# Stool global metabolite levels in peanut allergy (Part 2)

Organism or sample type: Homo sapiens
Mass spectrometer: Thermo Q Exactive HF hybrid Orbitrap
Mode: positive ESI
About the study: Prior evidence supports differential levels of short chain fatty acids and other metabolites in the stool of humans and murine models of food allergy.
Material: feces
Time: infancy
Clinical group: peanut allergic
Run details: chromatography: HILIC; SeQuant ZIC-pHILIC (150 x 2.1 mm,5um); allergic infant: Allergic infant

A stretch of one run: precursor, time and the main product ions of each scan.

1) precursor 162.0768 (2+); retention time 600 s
mass	norm. int.
103.0395	10000
60.0817	9726
85.0291	5645
98.0606	4973
102.0919	4664
116.0709	3989
162.0763	2833
144.0658	2048
102.0555	1487
57.0343	1187
56.0503	963
70.0660	869
58.0658	824
59.0739	503

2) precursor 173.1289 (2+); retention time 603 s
mass	norm. int.
173.1287	10000
84.0815	2734
112.1125	1392
156.1022	868
74.0243	504
156.0661	421
58.0660	376
128.1070	229
82.0659	218
96.0813	168
86.0968	162
98.9847	151
128.0709	145
70.0658	84
116.0709	79
102.0555	67
84.0449	60
110.0964	57
94.4429	52

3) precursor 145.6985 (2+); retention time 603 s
mass	norm. int.
87.0448	10000
60.0817	5161
58.0659	138

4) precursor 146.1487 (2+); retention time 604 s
mass	norm. int.
87.0448	10000
60.0817	5601
78.8527	125
70.6909	124

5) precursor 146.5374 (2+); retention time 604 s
mass	norm. int.
88.0480	10000
87.0448	8464
60.0817	5616
61.0850	4002
101.0172	1620
58.9332	218
86.3592	217
78.1892	208
131.7510	200
54.1236	193
53.2183	185
138.5564	183
74.8074	182

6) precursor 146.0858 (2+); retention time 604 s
mass	norm. int.
87.0448	10000
60.0817	5610
58.0660	118

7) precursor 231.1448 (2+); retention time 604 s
mass	norm. int.
231.1454	10000
70.0659	2432
172.0967	1483
214.1188	1357
84.0815	950
171.1123	583
175.1194	569
116.0712	510
158.0926	413
115.0871	320
72.0816	317
71.0500	297
112.0872	276
185.0926	235
113.0716	234
60.0566	229
213.1350	203
185.1284	188
74.0246	167
130.0865	149
126.0914	148
129.1026	140

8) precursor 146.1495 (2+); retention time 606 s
mass	norm. int.
87.0448	10000
60.0817	5257
58.0664	163

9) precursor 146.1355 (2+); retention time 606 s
mass	norm. int.
87.0448	10000
60.0817	4991
58.0662	132

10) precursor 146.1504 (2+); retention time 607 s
mass	norm. int.
87.0448	10000
60.0817	5358
58.0662	154

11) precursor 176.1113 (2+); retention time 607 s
mass	norm. int.
158.0814	10000
112.0761	7721
113.0795	5940
130.0866	4681
70.0659	4091
87.0448	3977
71.0693	3567
98.0606	2686
140.0708	2313
84.0815	2213
116.0709	1414
94.0657	1385
122.0604	1284
96.0450	1190
112.0398	1190
69.0343	1165
130.1226	1157
67.0551	1153
95.0497	1144
90.0556	985
123.0443	974
114.0556	777

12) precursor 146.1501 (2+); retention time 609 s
mass	norm. int.
87.0447	10000
60.0816	6053

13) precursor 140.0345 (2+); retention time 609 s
mass	norm. int.
140.0343	10000
112.0397	6641
94.0292	495
78.9842	149
78.9915	131
86.2250	126
78.9307	124
94.7080	115
86.3154	111
78.9654	108
86.3569	107
90.3537	104
79.0274	103
82.4985	101
94.7350	98
82.5152	98
78.9795	95
144.4460	93
78.8908	92
107.8724	92
72.5286	92
94.7017	92

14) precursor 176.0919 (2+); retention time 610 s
mass	norm. int.
176.0920	10000
158.0814	2576
140.0707	867
112.0761	846
98.0606	791
70.0660	745
113.0796	659
130.0863	599
112.0397	495
94.0657	464
122.0604	431
95.0499	392
123.0442	371
67.0551	366
84.0815	360
116.0708	359
71.0692	349
87.0448	340
96.0448	305
130.1230	303
68.0503	208
97.0291	146

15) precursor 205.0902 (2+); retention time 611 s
mass	norm. int.
205.0903	10000
131.0536	2856
159.0849	2766
130.0502	1749
84.0451	1589
85.0484	1340
149.0641	1247
115.0591	972
70.0659	906
148.0604	684
114.0554	626
102.0554	580
103.0592	490
71.0694	448
104.0428	444
158.0815	388
57.0345	349
103.0396	337
187.0798	329
56.0504	310
139.0584	304
58.0378	174

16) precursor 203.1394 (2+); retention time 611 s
mass	norm. int.
84.0815	10000
129.1025	7588
203.1392	6807
147.1129	2311
130.0865	1838
185.1288	1005
140.1071	967
167.1182	908
186.1127	764
70.0659	476
57.0345	442
56.0505	323
67.0552	313
101.1078	246
74.0608	195

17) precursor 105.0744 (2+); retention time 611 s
mass	norm. int.
59.0694	10000
58.0660	3662
105.0747	358
86.3543	102

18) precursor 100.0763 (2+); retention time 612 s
mass	norm. int.
100.0763	10000
56.0504	1254
82.0660	495
55.0551	198
83.0862	139
72.0816	81
85.7205	62
86.3616	54

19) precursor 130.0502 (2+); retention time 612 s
mass	norm. int.
84.0451	10000
130.0502	2664
84.0815	795
56.0504	659
74.0972	562
57.0708	281
107.8691	112

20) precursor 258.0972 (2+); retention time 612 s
mass	norm. int.
258.0976	10000
96.0450	3198
168.0658	234
95.0371	155
69.0343	106
110.0607	102
85.0292	87
240.1231	82
73.0293	75
68.0503	73
114.0918	67

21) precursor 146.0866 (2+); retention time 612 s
mass	norm. int.
87.0447	10000
60.0816	5368

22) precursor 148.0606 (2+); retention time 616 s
mass	norm. int.
84.0451	10000
102.0555	3274
130.0501	3035
84.0815	2404
89.0486	1711
148.0607	1440
130.0864	1218
60.0819	1107
88.0483	1019
85.0656	972
56.0504	946
102.0920	410
131.0540	326
61.0850	294
67.0550	252
99.2358	249
87.0447	242
78.7976	231
86.1726	218
107.8703	213
90.1490	213
85.8621	210

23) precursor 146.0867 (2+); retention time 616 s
mass	norm. int.
87.0447	10000
60.0816	5134
58.0662	101

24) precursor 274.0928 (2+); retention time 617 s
mass	norm. int.
274.0921	10000
121.0287	7852
167.0339	7505
197.0445	5352
179.0339	2717
60.0452	2395
256.0810	1866
151.0391	1710
214.0714	1672
196.0605	1620
215.0547	1526
166.0500	1403
65.0394	1390
96.0450	1315
232.0818	1084
150.0550	1047
172.0600	968
178.0502	928
70.0659	863
95.0497	856
120.0444	854
238.0703	828

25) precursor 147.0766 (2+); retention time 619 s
mass	norm. int.
130.0501	10000
88.0481	9351
87.0448	7628
60.0817	4932
61.0850	3780
84.0451	2798
88.0401	2577
101.0173	1509
101.0716	1374
147.0772	1218
56.0505	1045
105.0663	1036
59.0613	567
123.9649	531
89.9029	235
96.2231	222
85.9336	211
82.0980	210
78.5694	206
85.8701	204
86.3611	202
86.5704	196

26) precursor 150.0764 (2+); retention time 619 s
mass	norm. int.
104.0711	10000
150.0762	5342
86.0607	4521
132.0656	3345
56.0504	2317
104.0539	1598
58.0660	1418
133.0323	987
61.0115	975
72.0451	707
114.0554	611
122.0602	565
102.0555	476
74.0609	474
84.0450	210
121.7908	195
94.0660	195
96.2279	184
60.0451	173
78.3082	164
85.5862	160
86.3645	159

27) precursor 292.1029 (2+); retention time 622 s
mass	norm. int.
274.0924	10000
121.0288	6025
167.0340	5776
292.1029	4182
197.0446	3635
179.0340	2347
60.0453	1996
256.0817	1636
232.0820	1632
214.0704	1620
196.0609	1619
151.0390	1379
215.0554	1196
96.0450	1168
172.0608	1076
65.0393	904
84.0452	865
150.0552	820
154.0498	783
81.0343	778
123.0445	739
166.0500	730

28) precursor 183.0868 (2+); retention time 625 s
mass	norm. int.
69.0343	10000
129.0551	4373
111.0446	3735
83.0499	3240
85.0291	1846
99.0446	1343
61.0291	1276
147.0653	1265
57.0344	1175
87.0446	1171
103.0395	937
98.9850	739
91.0395	654
81.0341	381
73.0294	342
55.0550	328
165.0761	321
71.0499	304
121.7876	287
77.9427	255
77.9468	251
154.5922	233

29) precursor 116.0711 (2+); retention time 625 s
mass	norm. int.
70.0659	10000
116.0710	2957
98.0606	132
86.3661	115
78.7360	111
78.7057	108
75.4148	105
78.9001	105

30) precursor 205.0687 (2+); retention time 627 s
mass	norm. int.
205.0685	10000
131.0538	2371
130.0499	1488
85.0483	1444
84.0450	1293
149.0641	1000
116.0345	980
88.0401	836
187.1080	822
148.0607	757
159.0849	626
142.0868	625
84.0815	333
72.0453	311
78.1779	295
141.1029	288
188.0701	288
187.0732	285
134.0447	280
102.0558	273
99.0559	246
89.0717	238

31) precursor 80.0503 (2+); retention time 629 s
mass	norm. int.
80.0503	10000
53.0395	141

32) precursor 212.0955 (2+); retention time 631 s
mass	norm. int.
212.0954	10000
58.0661	521
72.0816	408
123.0113	273
90.0919	253
88.0766	128
168.0690	91
59.0500	76

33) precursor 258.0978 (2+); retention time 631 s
mass	norm. int.
258.0976	10000
96.0450	3301
168.0659	269
104.1074	122
95.0377	118
183.0765	117
69.0342	95
55.0550	94
241.0822	92
68.0504	90
85.0291	86
57.0344	82
110.0606	81
73.0293	71

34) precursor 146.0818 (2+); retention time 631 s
mass	norm. int.
87.0448	10000
60.0817	5873
100.0763	1299
146.0819	1136
82.0659	399
128.0713	205
58.0662	155

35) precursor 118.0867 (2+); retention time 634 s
mass	norm. int.
72.0816	10000
55.0551	1678
118.0870	349
100.0761	136
101.0604	127

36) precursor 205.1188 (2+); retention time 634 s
mass	norm. int.
187.1079	10000
141.1024	6794
128.0708	3265
82.0659	3215
142.0865	2227
170.0820	1996
84.0811	1020
55.0549	1011
74.0242	846
205.1190	745
56.0502	702
99.0920	417
188.0700	330
77.9589	322
145.0978	306
123.0917	301
121.7844	282
130.0499	275
103.0586	264
81.4488	244
81.4638	240
77.9376	234

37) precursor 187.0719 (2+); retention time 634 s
mass	norm. int.
187.0713	10000
95.0610	5469
141.0659	5464
141.1018	1196
82.0660	986
68.0503	685
170.0806	631
128.0704	559
55.0549	236
131.0074	211
152.8047	189
78.7475	170
82.2917	165
121.7803	160
82.1673	159
96.2242	158
123.0926	154
58.2732	146
94.4709	145
78.5300	143
82.2654	141
66.5675	141

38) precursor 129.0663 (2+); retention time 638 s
mass	norm. int.
84.0452	10000
129.0662	919
56.0504	372

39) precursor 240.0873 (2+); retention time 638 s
mass	norm. int.
140.0345	10000
112.0398	2568
101.0603	1970
240.0862	1876
55.0552	1204
84.0816	486
59.0501	303
83.0499	280
110.0604	226
85.0847	224
130.0867	216
94.0294	197
111.0640	111

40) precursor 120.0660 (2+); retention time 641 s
mass	norm. int.
74.0608	10000
56.0504	4604
102.0554	1682
120.0658	1346
103.0549	188
79.2749	182
79.2243	178
69.8646	175
79.2905	171
82.7849	170
72.8077	161
79.2988	155
99.7386	153
72.7515	151
84.0450	150
104.7722	149
58.9341	147
121.7824	144
86.5765	142
116.1747	137
86.6600	136
79.2842	133

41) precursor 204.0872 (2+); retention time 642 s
mass	norm. int.
204.0864	10000
85.0847	7168
131.0900	7046
84.0815	6860
130.0502	5596
84.0452	5269
138.0551	4236
158.0814	3677
130.0867	3657
168.0658	2822
148.0608	2642
81.0340	2571
144.0657	2277
126.0553	2062
186.0756	1880
96.0449	1143
141.1109	1000
56.0507	893
114.0554	689
70.0658	667
102.0555	630
140.0710	614

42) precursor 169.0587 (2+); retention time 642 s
mass	norm. int.
169.0585	10000
152.0708	8491
134.0604	3376
78.5704	327
85.8069	327
78.6859	325
131.5660	321
107.8771	319
86.0085	291
85.8769	286
78.6598	280
79.0550	276
78.5414	275
78.6108	274
78.5467	259
75.1952	259
78.5857	259
90.0569	257
77.9409	255
95.0501	250
70.6963	249
75.3963	245

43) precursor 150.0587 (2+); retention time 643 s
mass	norm. int.
133.0320	10000
105.0010	7266
104.0534	1573
150.0561	1311
56.0504	960
61.0115	884
122.0603	442
58.9960	439
77.0065	421
102.0554	370
73.0294	364
132.0657	346
87.0270	199
89.0062	180
154.3630	165
86.7041	146
70.6936	145
79.1193	143
94.0659	140
79.3508	139
107.8790	138
79.2251	127

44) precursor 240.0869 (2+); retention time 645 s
mass	norm. int.
140.0344	10000
112.0397	2791
101.0603	1979
240.0862	1520
55.0552	1177
59.0499	316
83.0497	253
84.0813	195

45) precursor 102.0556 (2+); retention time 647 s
mass	norm. int.
56.0504	10000
102.0554	1975
84.0451	1904
81.4403	252
77.9130	219
74.0610	216
85.1522	208
98.3032	202
89.2880	194
85.0747	181
77.9349	180
77.9484	175
85.1043	175
89.1939	172
81.4808	170
85.2252	170
77.8716	161
77.7565	158
96.2287	156
64.4174	155
77.9676	152
74.7478	151

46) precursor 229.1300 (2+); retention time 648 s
mass	norm. int.
114.0667	10000
229.1300	6982
70.0660	6387
116.0710	3010
86.0720	424
184.1081	221
166.0973	122

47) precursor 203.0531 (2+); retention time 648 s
mass	norm. int.
84.0815	10000
130.0866	8267
203.0529	1323
140.1071	1208
56.0504	507
67.0551	428
186.1126	320
185.1287	320
86.0972	194
112.0761	167
129.1025	158
144.0658	138
139.1236	135

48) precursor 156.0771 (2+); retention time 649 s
mass	norm. int.
110.0718	10000
156.0771	3401
83.0611	1561
93.0453	941
95.0610	725
82.0533	406
56.0504	281
81.0455	182

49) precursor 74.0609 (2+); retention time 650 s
mass	norm. int.
74.0609	10000
56.0504	9946
57.0344	4290
75.8037	269
79.0730	253
75.8079	246
64.4134	244
75.8222	241
79.1376	229
79.0784	221
69.6928	219
58.9342	216
75.7477	214
79.1685	205
69.7455	199
66.9614	195
54.1257	193
79.1521	192
79.0981	189
86.5060	188
66.9312	186
77.9394	179

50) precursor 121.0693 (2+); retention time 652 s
mass	norm. int.
75.0642	10000
57.0538	5986
103.0589	3992
74.0608	3452
56.0504	2301
121.0687	1149
85.0484	374
58.0378	361
89.6906	342
81.8957	324
85.6287	303
85.6629	303
78.3931	298
85.6578	245
138.5619	242
94.0154	234
85.6719	227
103.6522	226
107.8716	225
135.3757	217
67.1314	216
81.9193	211

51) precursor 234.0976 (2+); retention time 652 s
mass	norm. int.
60.0453	10000
192.0867	7686
188.0919	6006
128.0707	5601
234.0986	5210
216.0866	4866
101.0603	3318
144.9932	3167
86.0608	3044
130.0503	2861
55.0552	2483
83.0499	1982
148.0609	1917
84.0452	1901
56.0504	1777
146.0814	1698
100.0764	1653
170.0818	1594
102.0556	1583
82.0661	1550
142.0867	1339
72.0816	1274

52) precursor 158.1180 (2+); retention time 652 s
mass	norm. int.
158.1177	10000
140.0707	2041
97.0290	520
94.0656	337
95.0496	290
70.0658	285
141.0545	283
67.0550	277
114.0554	242
74.0608	221
98.0607	216
112.0762	214
123.0445	203
122.0603	104
79.0552	103
81.0705	100
112.0398	96
110.0718	79
96.0813	77
140.1065	75
86.3612	74
91.0545	74

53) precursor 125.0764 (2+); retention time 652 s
mass	norm. int.
78.0679	10000
60.0575	6748
107.0660	2930
125.0769	1058
89.0554	267
85.0624	156
77.7976	136
85.0822	122
77.7928	120
77.9379	118
107.8765	111
85.1652	108
121.7838	106
93.3541	105
58.9336	105
89.0611	103
89.1280	100
77.8841	100

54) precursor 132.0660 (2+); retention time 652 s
mass	norm. int.
86.0608	10000
86.0971	8721
132.0658	5405
68.0503	3645
90.0560	1768
69.0706	938
115.0506	859
114.0919	806
152.8550	260
114.0550	225
87.0558	199
78.5772	195
107.8814	194
72.1654	193
69.0455	189
78.5717	185
72.2056	182
103.9737	178
85.9951	175
58.0661	173
72.2100	172
82.1024	167

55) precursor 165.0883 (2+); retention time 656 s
mass	norm. int.
118.0795	10000
165.0881	4553
89.0685	1644
100.0561	976
102.0717	686
88.0608	476
60.0574	306
87.0531	195
73.0607	135

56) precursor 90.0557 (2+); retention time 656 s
mass	norm. int.
72.0816	10000
90.0557	6870
58.9324	1129
78.1436	1008
85.4357	952
78.1736	950
77.9393	907
81.7678	878
93.7602	828
109.5903	789
93.8221	785
78.3293	779
78.3061	770
78.1385	758
96.2186	743
54.1245	739
93.8621	738
100.2012	706
78.0638	696
74.9583	682
78.3899	673
78.2470	660

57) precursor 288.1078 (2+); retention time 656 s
mass	norm. int.
288.1079	10000
108.0449	2351
126.0551	1163
80.0501	165
53.0395	117
122.0605	111
242.1125	90
69.0343	84
70.0659	78
124.0397	68

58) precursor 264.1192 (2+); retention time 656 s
mass	norm. int.
264.1191	10000
132.0769	6455
90.0556	1973
246.1336	202
87.0558	146
73.0293	90
72.0451	85

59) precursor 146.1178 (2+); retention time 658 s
mass	norm. int.
81.0342	10000
128.0709	7906
146.1175	7755
82.0658	5342
111.0444	5205
129.0549	5082
83.0499	4829
110.0604	4302
87.0448	3751
100.0763	3532
60.0816	2343
55.0551	2250
80.0502	2002
84.0451	1988
56.0504	1299
72.0451	1298
98.0603	1253
85.0290	974
67.0550	934
57.0344	690
74.0607	640
107.8785	314

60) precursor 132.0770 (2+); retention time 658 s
mass	norm. int.
86.0607	10000
68.0503	4121
132.0770	2986
90.0556	2812
86.0971	2612
115.0506	504
58.0660	328
69.0707	282
114.0555	247
87.0559	242

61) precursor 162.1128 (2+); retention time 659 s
mass	norm. int.
162.1125	10000
101.0602	2202
55.0551	2054
126.0915	1967
98.0605	1313
62.0609	910
144.0655	873
144.1022	797
116.1075	667
85.0654	665
116.0709	654
87.0447	601
98.0969	537
84.0449	287
59.0501	278
67.0550	266
83.0499	239
56.0503	218
78.5725	204
82.1927	193
70.0658	188
85.8730	187

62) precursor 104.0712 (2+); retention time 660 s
mass	norm. int.
58.0660	10000
86.0608	1613
87.0448	605
58.9322	540
87.1006	530
72.2840	530
78.7021	518
104.0718	514
75.5226	474
107.8734	462
86.1547	452
86.0969	446
75.5507	418
78.8539	398
94.5576	394
96.2194	388
75.4679	383
75.3908	378
82.4447	358
54.1227	352
121.6166	350
78.7516	345

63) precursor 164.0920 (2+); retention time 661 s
mass	norm. int.
146.0813	10000
164.0923	8599
100.0762	6670
82.0658	4702
118.0868	4380
128.0709	3875
74.0245	3813
83.0499	3716
101.0603	2703
129.0549	1538
117.0751	1462
55.0551	1202
81.0342	923
111.0445	867
73.0656	847
57.0343	762
100.0250	732
110.0604	619
117.0832	514
75.0449	348
80.0501	342
84.0451	268
